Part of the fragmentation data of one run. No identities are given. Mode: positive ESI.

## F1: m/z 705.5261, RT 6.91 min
{"moz": [101.0913, 108.0811, 115.0696, 115.1073, 117.0867, 137.1066, 157.1201, 166.1260, 173.1503, 175.1312, 233.1764, 283.2619, 365.1382, 366.1400],
 "I": [9, 11, 13, 46, 47, 6, 6, 7, 26, 24, 20, 15, 100, 10]}

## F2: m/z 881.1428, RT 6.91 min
{"moz": [101.0927, 108.0807, 115.0706, 117.0871, 137.1027, 157.1198, 159.1345, 175.1305, 204.1515, 217.1047, 233.1749, 291.2148, 350.2636, 407.2961],
 "I": [48, 60, 39, 55, 54, 40, 44, 100, 35, 43, 71, 35, 27, 27]}

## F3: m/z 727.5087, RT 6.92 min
{"moz": [81.0268, 173.1495, 214.1505, 243.1806, 273.1886, 302.2121, 309.2761, 485.3503, 609.4058, 664.4553, 725.0300, 725.5428, 725.5847, 727.5079],
 "I": [2, 4, 3, 3, 2, 2, 5, 2, 2, 3, 7, 7, 15, 100]}

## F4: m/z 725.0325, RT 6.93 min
{"moz": [115.1080, 127.0757, 173.1520, 214.1554, 309.2799, 402.9408, 439.2094, 551.3307, 607.3965, 663.3726, 663.4595, 664.4591, 665.4640, 725.0302],
 "I": [69, 15, 78, 59, 19, 17, 17, 51, 49, 19, 100, 54, 18, 77]}

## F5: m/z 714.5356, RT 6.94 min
{"moz": [81.0242, 108.0819, 115.1083, 117.0862, 173.1516, 175.1310, 185.1323, 214.1540, 231.1944, 233.1729, 243.1754, 272.1996, 289.2322, 301.2173],
 "I": [32, 17, 54, 36, 100, 28, 54, 95, 28, 24, 72, 19, 14, 18]}

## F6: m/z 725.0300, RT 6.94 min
{"moz": [115.1070, 173.1514, 185.1342, 214.1553, 232.1963, 309.2805, 330.2380, 551.3289, 552.3328, 607.3908, 663.4481, 664.4602, 685.4428, 725.0302],
 "I": [35, 55, 32, 37, 13, 14, 20, 30, 17, 31, 43, 44, 13, 100]}

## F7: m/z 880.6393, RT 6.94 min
{"moz": [99.0753, 101.0904, 108.0822, 115.0721, 117.0872, 137.1044, 157.1204, 159.1362, 166.1262, 175.1300, 204.1537, 233.1750, 262.1974, 291.2163],
 "I": [31, 28, 44, 40, 91, 42, 25, 26, 25, 100, 34, 76, 43, 55]}

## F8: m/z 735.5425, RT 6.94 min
{"moz": [115.1091, 117.0871, 133.0865, 173.1491, 174.1460, 175.1286, 231.1944, 233.1793, 275.2222, 302.2282, 465.3495, 479.3233, 733.4856, 733.9943],
 "I": [57, 100, 17, 53, 32, 57, 32, 24, 13, 12, 13, 12, 56, 46]}

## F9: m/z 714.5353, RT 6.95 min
{"moz": [81.0259, 99.0758, 115.1074, 117.0868, 173.1511, 174.1536, 175.1320, 185.1329, 214.1543, 231.1936, 233.1724, 243.1751, 272.1981, 301.2180],
 "I": [35, 9, 62, 36, 95, 11, 28, 63, 100, 30, 19, 61, 33, 21]}

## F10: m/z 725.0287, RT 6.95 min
{"moz": [115.1076, 117.0896, 173.1527, 185.1344, 214.1570, 243.1708, 301.2151, 495.2636, 551.3286, 607.3932, 663.4520, 664.4521, 716.5104, 725.0258],
 "I": [60, 32, 45, 16, 19, 17, 27, 22, 23, 43, 68, 27, 16, 100]}

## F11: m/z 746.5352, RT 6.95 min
{"moz": [81.0263, 99.0744, 101.0908, 115.0687, 115.1098, 117.0864, 137.1028, 166.1263, 173.1513, 175.1319, 195.1463, 233.1742, 243.1698, 301.2162],
 "I": [22, 37, 24, 32, 32, 87, 39, 34, 100, 81, 33, 75, 23, 27]}

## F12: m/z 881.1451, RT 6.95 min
{"moz": [108.0822, 115.0717, 117.0869, 137.1041, 157.1202, 175.1324, 204.1549, 217.1013, 233.1753, 262.1960, 291.2157, 349.2568, 367.2702, 378.2890],
 "I": [52, 22, 61, 59, 27, 100, 70, 23, 71, 35, 52, 29, 19, 18]}

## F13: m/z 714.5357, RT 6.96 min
{"moz": [81.0252, 101.0915, 115.1073, 117.0869, 173.1511, 175.1321, 185.1328, 214.1544, 231.1940, 233.1732, 243.1750, 272.1971, 272.7011, 301.2193],
 "I": [39, 19, 64, 30, 100, 22, 56, 85, 38, 24, 71, 37, 13, 19]}

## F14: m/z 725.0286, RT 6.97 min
{"moz": [81.0250, 115.1083, 117.0868, 173.1516, 185.1338, 214.1558, 231.1964, 243.1738, 272.1952, 551.3388, 608.3890, 663.4523, 664.4579, 725.0272],
 "I": [20, 36, 15, 63, 38, 28, 16, 35, 36, 15, 15, 56, 33, 100]}

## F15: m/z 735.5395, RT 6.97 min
{"moz": [115.1088, 117.0861, 173.1510, 175.1315, 176.1322, 195.1500, 203.1637, 231.1853, 233.1736, 291.2137, 421.2285, 581.4280, 733.4835, 733.9837],
 "I": [43, 64, 92, 100, 16, 15, 17, 16, 42, 22, 16, 15, 36, 55]}

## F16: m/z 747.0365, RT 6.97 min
{"moz": [101.0910, 108.0837, 115.0710, 115.1082, 117.0882, 166.1257, 173.1516, 175.1317, 195.1491, 224.1719, 231.1916, 233.1721, 301.2208, 309.2763],
 "I": [23, 24, 23, 41, 40, 33, 100, 31, 27, 23, 22, 26, 21, 24]}

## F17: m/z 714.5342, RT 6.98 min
{"moz": [81.0255, 115.1078, 117.0866, 173.1517, 175.1309, 185.1336, 214.1540, 231.1945, 233.1739, 243.1748, 272.1977, 289.2395, 301.2171, 347.2794],
 "I": [23, 52, 23, 100, 15, 46, 79, 27, 20, 53, 28, 11, 19, 13]}

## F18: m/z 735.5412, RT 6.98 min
{"moz": [101.0904, 115.1082, 117.0872, 173.1501, 174.1505, 175.1301, 203.1611, 231.1996, 233.1741, 234.2038, 291.2162, 349.2518, 733.4836, 733.9789],
 "I": [21, 77, 84, 100, 23, 81, 28, 21, 90, 16, 15, 29, 69, 60]}

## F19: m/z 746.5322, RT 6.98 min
{"moz": [101.0928, 108.0822, 115.1075, 117.0874, 157.1212, 159.1362, 173.1514, 175.1307, 185.1355, 214.1507, 233.1745, 243.1750, 272.2000, 301.2156],
 "I": [31, 25, 43, 52, 23, 21, 100, 73, 21, 40, 52, 47, 22, 28]}

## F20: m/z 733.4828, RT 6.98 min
{"moz": [101.0906, 115.1087, 117.0878, 173.1497, 175.1314, 176.1317, 231.1924, 233.1729, 251.0630, 309.2837, 729.5131, 730.0129, 730.5163, 733.4825],
 "I": [17, 42, 75, 100, 53, 26, 27, 61, 20, 22, 56, 31, 26, 58]}

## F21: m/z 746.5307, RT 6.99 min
{"moz": [99.0749, 108.0814, 115.0705, 115.1073, 117.0888, 137.1037, 173.1521, 175.1293, 185.1333, 214.1537, 231.1934, 233.1745, 243.1750, 301.2183],
 "I": [29, 37, 29, 71, 63, 38, 100, 55, 31, 54, 34, 52, 66, 38]}

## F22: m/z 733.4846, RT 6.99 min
{"moz": [101.0918, 115.1072, 117.0870, 173.1511, 174.1539, 175.1298, 176.1393, 233.1684, 291.2156, 309.2762, 310.2829, 729.5133, 730.5277, 733.4810],
 "I": [24, 87, 78, 100, 18, 45, 15, 21, 24, 16, 15, 69, 15, 36]}

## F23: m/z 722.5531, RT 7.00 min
{"moz": [101.0922, 115.1085, 117.0866, 173.1508, 214.1549, 231.1960, 243.1758, 272.1960, 301.2228, 330.2385, 551.3287, 663.4547, 664.4575, 717.0214],
 "I": [30, 75, 52, 100, 89, 42, 62, 32, 43, 40, 30, 69, 61, 31]}

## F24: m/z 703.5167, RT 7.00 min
{"moz": [99.0741, 101.0912, 108.0808, 115.0694, 115.1080, 117.0877, 173.1513, 174.1506, 175.1309, 176.1357, 231.1938, 233.1739, 349.2604, 365.1350],
 "I": [9, 12, 9, 18, 85, 100, 96, 9, 65, 10, 17, 50, 15, 16]}

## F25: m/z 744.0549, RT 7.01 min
{"moz": [99.0759, 115.0725, 115.1078, 117.0862, 137.1026, 166.1287, 173.1543, 175.1318, 176.1326, 195.1478, 214.1540, 233.1741, 243.1735, 272.1955],
 "I": [43, 25, 51, 100, 40, 30, 80, 90, 23, 23, 35, 57, 42, 35]}

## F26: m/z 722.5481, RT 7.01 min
{"moz": [81.0255, 115.1074, 117.0872, 173.1517, 185.1325, 214.1559, 231.1958, 243.1745, 272.1937, 289.2325, 551.3208, 607.3892, 663.4498, 664.4568],
 "I": [32, 39, 16, 100, 56, 41, 42, 38, 35, 16, 16, 17, 69, 31]}

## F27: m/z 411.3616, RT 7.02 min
{"moz": [81.0649, 84.0828, 95.0815, 149.1360, 163.1461, 191.1799, 217.0153, 267.0227, 281.2305, 353.1732, 364.9540, 407.3636, 409.3766, 411.3652],
 "I": [4, 4, 5, 5, 4, 4, 3, 5, 4, 4, 4, 5, 4, 100]}

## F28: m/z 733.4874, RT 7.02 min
{"moz": [101.0928, 115.0681, 115.1078, 117.0867, 173.1539, 175.1332, 176.1331, 203.1623, 231.1920, 233.1704, 291.2147, 309.2830, 729.5146, 730.0100],
 "I": [14, 12, 56, 71, 100, 67, 18, 16, 13, 29, 14, 26, 77, 40]}

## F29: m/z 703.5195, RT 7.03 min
{"moz": [87.0380, 99.0759, 115.0729, 115.1081, 117.0870, 118.0881, 173.1521, 175.1307, 176.1342, 231.1943, 233.1729, 291.2165, 349.2562, 365.1343],
 "I": [10, 12, 10, 87, 100, 9, 92, 75, 12, 15, 45, 33, 10, 34]}

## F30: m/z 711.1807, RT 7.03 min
{"moz": [101.0927, 108.0811, 115.1075, 117.0872, 173.1510, 175.1297, 214.1510, 231.1945, 233.1715, 365.1362, 366.1400, 707.5764, 708.5803, 709.5917],
 "I": [22, 17, 34, 70, 81, 24, 21, 26, 37, 63, 39, 100, 65, 29]}

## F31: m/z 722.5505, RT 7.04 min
{"moz": [101.0906, 115.1074, 173.1516, 185.1373, 214.1537, 231.1928, 243.1764, 272.1983, 283.2648, 301.2179, 330.7399, 607.3882, 663.4457, 664.4641],
 "I": [28, 61, 100, 43, 55, 36, 80, 34, 21, 33, 27, 27, 55, 23]}

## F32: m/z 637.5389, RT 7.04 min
{"moz": [123.1138, 133.9723, 172.0025, 217.1042, 288.8761, 293.1659, 325.1769, 326.2008, 337.0970, 357.1101, 441.2056, 461.0787, 635.5292, 637.5426],
 "I": [12, 8, 8, 11, 8, 10, 8, 7, 13, 9, 8, 9, 14, 100]}

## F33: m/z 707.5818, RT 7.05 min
{"moz": [99.0759, 101.0914, 108.0813, 115.0712, 115.1075, 117.0872, 173.1511, 174.1553, 175.1304, 233.1737, 291.2149, 365.1335, 366.1396, 707.5778],
 "I": [10, 14, 11, 21, 65, 100, 72, 10, 81, 45, 19, 47, 13, 43]}

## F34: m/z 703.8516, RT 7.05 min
{"moz": [99.0757, 101.0907, 115.0713, 115.1081, 117.0870, 157.1205, 173.1529, 174.1550, 175.1308, 233.1760, 291.2126, 309.2750, 349.2571, 365.1371],
 "I": [8, 9, 8, 53, 100, 9, 37, 9, 67, 34, 14, 9, 9, 51]}

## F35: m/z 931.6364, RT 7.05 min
{"moz": [115.0709, 159.1367, 174.1279, 310.7232, 409.7739, 433.0885, 445.1196, 505.1909, 506.3407, 542.2742, 778.5506, 779.6118, 929.6636, 931.6273],
 "I": [15, 15, 12, 20, 16, 13, 12, 12, 18, 17, 14, 12, 26, 100]}

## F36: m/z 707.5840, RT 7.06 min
{"moz": [99.0758, 101.0911, 115.1077, 117.0867, 137.1039, 173.1511, 175.1302, 203.1628, 231.1951, 233.1741, 291.2174, 365.1366, 366.1417, 707.5827],
 "I": [12, 12, 66, 100, 10, 70, 80, 10, 11, 34, 15, 59, 15, 56]}

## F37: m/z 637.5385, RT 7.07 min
{"moz": [123.1095, 179.1473, 217.1076, 236.9462, 267.1743, 283.2649, 325.1943, 337.1025, 392.3117, 395.0488, 580.3611, 634.4147, 635.5006, 637.5349],
 "I": [7, 7, 9, 7, 5, 6, 7, 8, 6, 6, 6, 6, 8, 100]}

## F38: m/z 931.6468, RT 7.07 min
{"moz": [175.1318, 255.1631, 309.2340, 341.3105, 367.2600, 534.8520, 583.8900, 602.0724, 679.4576, 923.6439, 927.1104, 928.9910, 929.6588, 931.6400],
 "I": [12, 10, 7, 7, 5, 5, 6, 5, 7, 5, 6, 6, 16, 100]}

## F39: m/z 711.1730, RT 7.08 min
{"moz": [108.0831, 117.0875, 137.1030, 166.1261, 175.1319, 214.1537, 215.1620, 233.1718, 291.2231, 365.1394, 366.1377, 707.5800, 708.5851, 709.5876],
 "I": [19, 18, 27, 15, 20, 18, 18, 30, 19, 73, 33, 100, 93, 35]}

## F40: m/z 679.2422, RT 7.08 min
{"moz": [79.0587, 89.0545, 108.0804, 197.0766, 207.1422, 260.9646, 337.1043, 338.1047, 339.1075, 365.1357, 366.1385, 408.0162, 428.7571, 629.5721],
 "I": [2, 1, 2, 1, 2, 1, 42, 8, 2, 100, 21, 2, 1, 2]}

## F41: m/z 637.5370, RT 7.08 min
{"moz": [95.0794, 117.0899, 195.0970, 209.0796, 209.1851, 321.1502, 322.1291, 325.1723, 339.2923, 358.1008, 365.1438, 421.1208, 635.4708, 637.5329],
 "I": [4, 5, 5, 5, 5, 6, 5, 12, 5, 4, 9, 7, 7, 100]}

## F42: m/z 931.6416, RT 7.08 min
{"moz": [157.0992, 331.2499, 371.7627, 383.2230, 389.2522, 418.7874, 622.4240, 629.3911, 679.4658, 680.4545, 853.6192, 929.1547, 929.6541, 931.6472],
 "I": [6, 6, 7, 5, 5, 7, 7, 5, 6, 10, 7, 16, 18, 100]}

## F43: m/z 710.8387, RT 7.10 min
{"moz": [166.1268, 173.1517, 175.1302, 215.1487, 233.1798, 337.1039, 365.1357, 366.1408, 367.1370, 407.3010, 447.2925, 707.4988, 707.5745, 708.5803],
 "I": [8, 7, 8, 12, 7, 8, 71, 34, 10, 9, 7, 8, 100, 51]}

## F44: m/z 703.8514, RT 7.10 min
{"moz": [87.0377, 99.0751, 108.0804, 115.0711, 115.1080, 117.0878, 166.1257, 173.1530, 175.1314, 233.1771, 291.2152, 309.2789, 365.1368, 366.1439],
 "I": [10, 10, 13, 13, 17, 63, 14, 23, 36, 19, 19, 11, 100, 14]}

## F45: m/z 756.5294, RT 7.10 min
{"moz": [244.1685, 247.8284, 273.1870, 305.8723, 438.2895, 445.2371, 496.3219, 496.8340, 525.3415, 554.3655, 583.8929, 754.0659, 754.5439, 756.5293],
 "I": [12, 12, 9, 13, 13, 8, 11, 12, 9, 12, 10, 13, 14, 100]}

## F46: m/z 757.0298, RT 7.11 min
{"moz": [117.0866, 233.1684, 244.1632, 247.8295, 325.2168, 371.2413, 447.2869, 496.3263, 526.3625, 554.3722, 754.0483, 754.5514, 755.0555, 757.0273],
 "I": [15, 6, 5, 5, 9, 5, 8, 5, 5, 6, 11, 20, 5, 100]}

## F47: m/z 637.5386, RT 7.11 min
{"moz": [97.0225, 212.1767, 221.0284, 283.2714, 295.1480, 309.2799, 323.1572, 325.2062, 337.1009, 505.3342, 579.9825, 593.4065, 634.4154, 637.5385],
 "I": [5, 3, 4, 3, 5, 6, 3, 4, 7, 4, 3, 4, 5, 100]}

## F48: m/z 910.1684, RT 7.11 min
{"moz": [99.0756, 101.0909, 108.0815, 117.0878, 157.1212, 173.1140, 175.1309, 204.1511, 233.1720, 251.1824, 262.1954, 271.2000, 291.2205, 320.7456],
 "I": [25, 30, 22, 56, 38, 18, 100, 41, 61, 19, 22, 44, 35, 18]}

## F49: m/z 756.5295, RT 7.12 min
{"moz": [101.0907, 173.1512, 175.1290, 185.1327, 214.1550, 233.1746, 244.1647, 344.8975, 380.2448, 380.7492, 752.6068, 754.0509, 754.5518, 756.5289],
 "I": [2, 6, 3, 2, 4, 5, 2, 2, 2, 2, 2, 10, 11, 100]}

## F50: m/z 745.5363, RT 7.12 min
{"moz": [99.0769, 101.0943, 108.0812, 115.1087, 117.0884, 166.1268, 173.1525, 175.1300, 185.1339, 214.1531, 231.1925, 233.1776, 243.1756, 291.2148],
 "I": [22, 22, 18, 34, 44, 17, 100, 47, 32, 40, 18, 43, 27, 22]}

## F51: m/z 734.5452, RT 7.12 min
{"moz": [87.0379, 99.0742, 115.0697, 115.1071, 117.0879, 145.1178, 173.1525, 175.1317, 231.1905, 232.1840, 233.1682, 273.1850, 291.2171, 731.1526],
 "I": [14, 21, 13, 34, 100, 16, 85, 68, 18, 22, 13, 13, 29, 16]}

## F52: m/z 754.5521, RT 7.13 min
{"moz": [115.1073, 117.0865, 173.1507, 233.1666, 301.2130, 438.2913, 487.3275, 496.3337, 611.4136, 738.5020, 751.6002, 752.0634, 752.6091, 754.5476],
 "I": [67, 40, 72, 35, 32, 87, 43, 35, 43, 33, 100, 36, 57, 84]}

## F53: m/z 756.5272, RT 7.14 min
{"moz": [115.1078, 173.1480, 175.1319, 214.1511, 231.1963, 233.1725, 243.1726, 272.1966, 305.8771, 438.2906, 753.6140, 754.0502, 754.5503, 756.5287],
 "I": [4, 4, 3, 2, 3, 4, 5, 2, 2, 3, 2, 23, 15, 100]}

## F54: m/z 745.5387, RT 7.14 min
{"moz": [81.0253, 99.0751, 101.0916, 115.1079, 117.0869, 173.1512, 175.1306, 185.1329, 214.1552, 231.1972, 233.1771, 243.1747, 272.1956, 429.2791],
 "I": [20, 20, 28, 50, 49, 100, 46, 78, 62, 22, 30, 54, 34, 18]}

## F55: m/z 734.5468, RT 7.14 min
{"moz": [99.0756, 115.0722, 115.1070, 117.0872, 118.0897, 173.1236, 173.1511, 174.1500, 175.1318, 176.1336, 231.1939, 233.1754, 291.2173, 407.3055],
 "I": [20, 41, 52, 100, 20, 13, 60, 18, 60, 17, 22, 52, 32, 17]}

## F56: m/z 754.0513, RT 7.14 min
{"moz": [117.0898, 173.1531, 174.1560, 175.1339, 185.1312, 186.1188, 214.1561, 215.1445, 231.1930, 243.1776, 272.1973, 563.3759, 751.5926, 754.0513],
 "I": [32, 89, 34, 40, 34, 27, 48, 38, 63, 99, 36, 27, 79, 100]}

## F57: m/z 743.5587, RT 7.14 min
{"moz": [81.0255, 101.0930, 115.1077, 117.0880, 173.1513, 175.1309, 185.1339, 214.1542, 231.1938, 243.1766, 272.1962, 289.2365, 301.2173, 330.2414],
 "I": [39, 24, 61, 56, 100, 40, 40, 72, 27, 68, 34, 17, 17, 21]}

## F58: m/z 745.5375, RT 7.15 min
{"moz": [81.0251, 115.0708, 115.1076, 117.0870, 166.1245, 173.1508, 175.1307, 185.1324, 214.1546, 231.1958, 233.1746, 243.1765, 272.1957, 301.2176],
 "I": [27, 16, 66, 38, 22, 100, 42, 39, 79, 39, 28, 45, 44, 20]}

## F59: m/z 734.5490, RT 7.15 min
{"moz": [99.0765, 101.0912, 115.0716, 115.1090, 117.0866, 137.1026, 157.1212, 173.1517, 175.1293, 204.1530, 233.1720, 291.2134, 292.2301, 465.3417],
 "I": [10, 29, 20, 97, 100, 10, 10, 76, 52, 12, 33, 9, 10, 9]}

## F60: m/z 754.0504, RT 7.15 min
{"moz": [81.0256, 117.0887, 173.1509, 186.1227, 195.1451, 214.1506, 233.1715, 272.1982, 273.1838, 301.2130, 330.2342, 543.3855, 751.6019, 754.0486],
 "I": [11, 11, 26, 13, 13, 21, 16, 11, 17, 13, 10, 11, 34, 100]}

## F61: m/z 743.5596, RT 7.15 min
{"moz": [81.0251, 115.1075, 117.0879, 173.1512, 175.1299, 185.1317, 214.1556, 231.1926, 233.1751, 243.1744, 272.1959, 289.2330, 301.2205, 301.7141],
 "I": [26, 81, 52, 100, 29, 32, 89, 34, 44, 56, 25, 20, 14, 14]}

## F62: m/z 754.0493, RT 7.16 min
{"moz": [115.1083, 117.0860, 173.1513, 174.1548, 175.1308, 185.1330, 214.1553, 233.1779, 243.1747, 272.2001, 291.2182, 301.2194, 751.6040, 754.0518],
 "I": [25, 8, 35, 11, 9, 8, 16, 9, 20, 13, 8, 11, 10, 100]}

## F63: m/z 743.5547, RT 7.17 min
{"moz": [81.0257, 101.0905, 115.1077, 117.0863, 173.1519, 175.1316, 185.1325, 214.1547, 231.1930, 233.1763, 243.1757, 272.1976, 301.2133, 429.2777],
 "I": [16, 15, 61, 42, 100, 19, 54, 59, 23, 13, 55, 31, 11, 9]}

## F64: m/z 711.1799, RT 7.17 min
{"moz": [108.0823, 115.0746, 117.0879, 137.1054, 166.1258, 175.1352, 186.1206, 195.1437, 195.8031, 233.1742, 365.1369, 366.1383, 707.5864, 708.5927],
 "I": [36, 25, 40, 60, 41, 47, 26, 28, 28, 46, 100, 76, 64, 47]}

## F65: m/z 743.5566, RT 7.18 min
{"moz": [81.0257, 101.0918, 115.1076, 117.0874, 173.1515, 175.1302, 185.1326, 214.1539, 231.1942, 233.1752, 243.1754, 272.1967, 291.2193, 301.2187],
 "I": [29, 17, 74, 29, 100, 17, 54, 90, 27, 19, 69, 36, 16, 31]}

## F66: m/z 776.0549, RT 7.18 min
{"moz": [101.0940, 115.1091, 117.0860, 157.1229, 173.1515, 174.1550, 175.1311, 185.1346, 214.1563, 231.1931, 233.1756, 272.1978, 301.2191, 359.2634],
 "I": [20, 35, 28, 19, 100, 23, 37, 45, 41, 61, 36, 38, 31, 20]}

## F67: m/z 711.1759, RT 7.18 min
{"moz": [108.0802, 115.0695, 117.0855, 137.1037, 166.1296, 175.1301, 177.1166, 195.1501, 196.1400, 233.1739, 365.1306, 366.1382, 707.5847, 708.5821],
 "I": [42, 23, 69, 47, 27, 55, 26, 22, 27, 36, 100, 68, 56, 52]}

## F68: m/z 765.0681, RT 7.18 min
{"moz": [115.0733, 115.1058, 117.0876, 173.1531, 175.1308, 231.1912, 233.1733, 291.2102, 292.2028, 349.2636, 465.3394, 762.5101, 763.0081, 763.5123],
 "I": [33, 23, 100, 77, 68, 21, 44, 52, 18, 18, 20, 49, 58, 57]}

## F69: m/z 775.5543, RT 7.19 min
{"moz": [115.1076, 117.0870, 173.1521, 174.1570, 175.1269, 185.1331, 214.1535, 231.1966, 232.2000, 233.1731, 243.1746, 272.1971, 273.1959, 301.7191],
 "I": [69, 26, 100, 22, 15, 12, 52, 17, 13, 27, 46, 25, 11, 15]}

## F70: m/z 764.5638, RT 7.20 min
{"moz": [108.0823, 115.1084, 117.0875, 157.1172, 166.1286, 173.1516, 174.1511, 175.1318, 233.1744, 291.2134, 371.2400, 465.3357, 762.5038, 763.0000],
 "I": [21, 64, 58, 30, 22, 100, 39, 81, 46, 55, 19, 38, 54, 44]}

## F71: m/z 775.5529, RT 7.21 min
{"moz": [81.0284, 115.1082, 117.0861, 173.1518, 174.1526, 185.1321, 214.1565, 231.1927, 233.1724, 243.1762, 289.2400, 301.2136, 301.7233, 746.0380],
 "I": [14, 77, 27, 100, 16, 22, 32, 39, 20, 42, 13, 29, 15, 23]}

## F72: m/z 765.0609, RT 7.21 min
{"moz": [101.0899, 115.1088, 117.0861, 137.1029, 173.1501, 175.1288, 232.1849, 233.1712, 261.2065, 291.2172, 407.3010, 762.5071, 763.0114, 763.5070],
 "I": [26, 76, 76, 25, 100, 53, 24, 94, 25, 24, 42, 54, 34, 94]}

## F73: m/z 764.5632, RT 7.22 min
{"moz": [101.0916, 108.0825, 115.0693, 115.1084, 117.0872, 173.1526, 175.1290, 195.1452, 231.1974, 233.1723, 261.2063, 291.2178, 762.5001, 763.0013],
 "I": [20, 26, 30, 81, 100, 72, 83, 20, 30, 64, 21, 32, 95, 78]}

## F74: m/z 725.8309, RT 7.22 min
{"moz": [108.0829, 117.0877, 175.1312, 232.1125, 261.1344, 325.2215, 380.2461, 467.3063, 551.3409, 663.4532, 664.4578, 723.8370, 724.1749, 725.8292],
 "I": [7, 7, 18, 7, 8, 6, 6, 6, 6, 13, 7, 6, 15, 100]}

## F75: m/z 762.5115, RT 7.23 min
{"moz": [101.0926, 115.1083, 117.0871, 137.1027, 145.1418, 173.1505, 175.1310, 231.1915, 233.1721, 447.2971, 599.4276, 758.5394, 759.0356, 762.5056],
 "I": [18, 42, 60, 30, 16, 52, 57, 15, 48, 17, 16, 100, 52, 17]}

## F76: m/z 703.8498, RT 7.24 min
{"moz": [87.0392, 99.0781, 108.0803, 115.0714, 117.0867, 137.1044, 157.1205, 166.1274, 175.1317, 233.1717, 262.1948, 291.2158, 365.1353, 366.1357],
 "I": [17, 13, 38, 33, 69, 16, 15, 18, 89, 36, 15, 14, 100, 19]}

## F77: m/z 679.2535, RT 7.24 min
{"moz": [81.0656, 119.0859, 121.0622, 145.0695, 165.0901, 240.2056, 283.2696, 337.1036, 338.1064, 365.1349, 366.1384, 367.1395, 629.9658, 664.6293],
 "I": [2, 2, 2, 2, 2, 1, 2, 34, 12, 100, 29, 2, 2, 2]}

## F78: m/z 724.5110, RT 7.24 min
{"moz": [99.0760, 117.0873, 175.1266, 186.1233, 232.1113, 261.1380, 380.7425, 415.2520, 468.3073, 496.3264, 551.3315, 663.4505, 664.4623, 685.4430],
 "I": [38, 100, 56, 60, 53, 45, 39, 35, 32, 38, 42, 87, 57, 41]}

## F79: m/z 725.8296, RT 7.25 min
{"moz": [99.0756, 117.0856, 175.1296, 233.1730, 290.1537, 325.2227, 467.3148, 505.3388, 551.3252, 663.4516, 664.4575, 723.8457, 724.1768, 725.8305],
 "I": [8, 8, 10, 8, 7, 6, 10, 6, 6, 23, 12, 6, 14, 100]}

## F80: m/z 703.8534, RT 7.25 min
{"moz": [87.0371, 99.0790, 101.0913, 108.0815, 115.0718, 117.0867, 137.1057, 157.1172, 166.1241, 175.1282, 233.1662, 365.0796, 365.1364, 366.1393],
 "I": [12, 9, 11, 21, 19, 28, 18, 14, 23, 22, 12, 9, 100, 21]}

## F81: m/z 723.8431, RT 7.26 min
{"moz": [87.0358, 117.0871, 175.1314, 233.1740, 244.1664, 261.1405, 409.2665, 409.7648, 607.3864, 663.4521, 664.4495, 680.4663, 685.4252, 721.5870],
 "I": [33, 100, 44, 38, 42, 32, 33, 41, 49, 72, 54, 30, 40, 35]}

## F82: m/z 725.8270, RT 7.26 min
{"moz": [117.0874, 137.1033, 175.1308, 232.1118, 233.1741, 247.8267, 380.2446, 409.2610, 496.8305, 621.4172, 663.4544, 664.4566, 724.1711, 725.8300],
 "I": [10, 6, 17, 5, 12, 6, 6, 6, 7, 6, 15, 13, 7, 100]}

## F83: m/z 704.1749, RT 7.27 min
{"moz": [101.0898, 108.0821, 115.0700, 117.0879, 137.1037, 157.1216, 175.1302, 195.1519, 204.1516, 233.1735, 291.2172, 337.1088, 365.1377, 366.1399],
 "I": [10, 17, 14, 51, 10, 13, 60, 9, 12, 31, 21, 9, 100, 25]}

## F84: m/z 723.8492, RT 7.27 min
{"moz": [115.0737, 157.1203, 166.1242, 175.1331, 244.1637, 261.1310, 447.2817, 503.3148, 525.3568, 583.3842, 607.3915, 663.4572, 664.4618, 685.4377],
 "I": [22, 23, 22, 33, 25, 29, 26, 35, 27, 24, 28, 100, 38, 22]}

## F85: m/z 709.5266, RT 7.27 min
{"moz": [99.0768, 108.0812, 117.0883, 137.1031, 166.1270, 175.1322, 195.1456, 206.1379, 233.1722, 365.1359, 366.1394, 389.2515, 563.3745, 707.5755],
 "I": [9, 14, 19, 16, 23, 13, 9, 9, 10, 100, 24, 10, 9, 15]}

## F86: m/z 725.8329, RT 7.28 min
{"moz": [117.0864, 157.1219, 175.1306, 215.1401, 233.1752, 267.1765, 273.1866, 305.8727, 496.3288, 663.4589, 664.4580, 685.4263, 724.2000, 725.8297],
 "I": [13, 7, 5, 5, 12, 5, 5, 5, 5, 20, 9, 5, 7, 100]}

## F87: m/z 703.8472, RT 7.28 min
{"moz": [87.0377, 99.0743, 101.0908, 108.0823, 115.0723, 117.0868, 137.1035, 166.1258, 175.1296, 233.1726, 291.2108, 365.1361, 366.1387, 483.3516],
 "I": [17, 18, 22, 31, 29, 98, 17, 24, 76, 40, 17, 100, 14, 14]}

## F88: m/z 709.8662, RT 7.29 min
{"moz": [108.0812, 117.0874, 137.1058, 157.1197, 166.1260, 175.1342, 195.1454, 233.1739, 244.1640, 273.1877, 365.1370, 366.1405, 621.4178, 707.5789],
 "I": [31, 26, 13, 19, 18, 12, 18, 33, 14, 15, 100, 33, 13, 15]}

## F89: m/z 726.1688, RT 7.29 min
{"moz": [99.0761, 117.0869, 175.1318, 233.1726, 305.8729, 331.2189, 438.2882, 505.3301, 607.3899, 663.4473, 664.4421, 723.8367, 724.1504, 726.1642],
 "I": [20, 21, 16, 15, 13, 8, 9, 10, 8, 30, 14, 11, 10, 100]}

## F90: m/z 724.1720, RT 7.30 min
{"moz": [108.0833, 117.0878, 157.1189, 166.1270, 219.1039, 233.1742, 244.1671, 325.2173, 447.3089, 663.4564, 664.4687, 679.4625, 718.4948, 721.6043],
 "I": [37, 76, 42, 60, 38, 34, 42, 46, 37, 100, 77, 46, 51, 38]}

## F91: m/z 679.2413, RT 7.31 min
{"moz": [135.0800, 229.0225, 337.1034, 338.1045, 365.1359, 365.2383, 366.1400, 366.1858, 367.1341, 513.4441, 525.8708, 634.0064, 663.4446, 677.4479],
 "I": [2, 1, 48, 9, 100, 2, 22, 3, 3, 2, 1, 2, 2, 2]}

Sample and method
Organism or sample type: Homo sapiens
Mass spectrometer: maXis
Study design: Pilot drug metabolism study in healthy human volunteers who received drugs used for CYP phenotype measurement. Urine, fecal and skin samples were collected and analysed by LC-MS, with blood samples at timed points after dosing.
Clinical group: healthy
Material: skin
Title: DrugMetabolism
Accession: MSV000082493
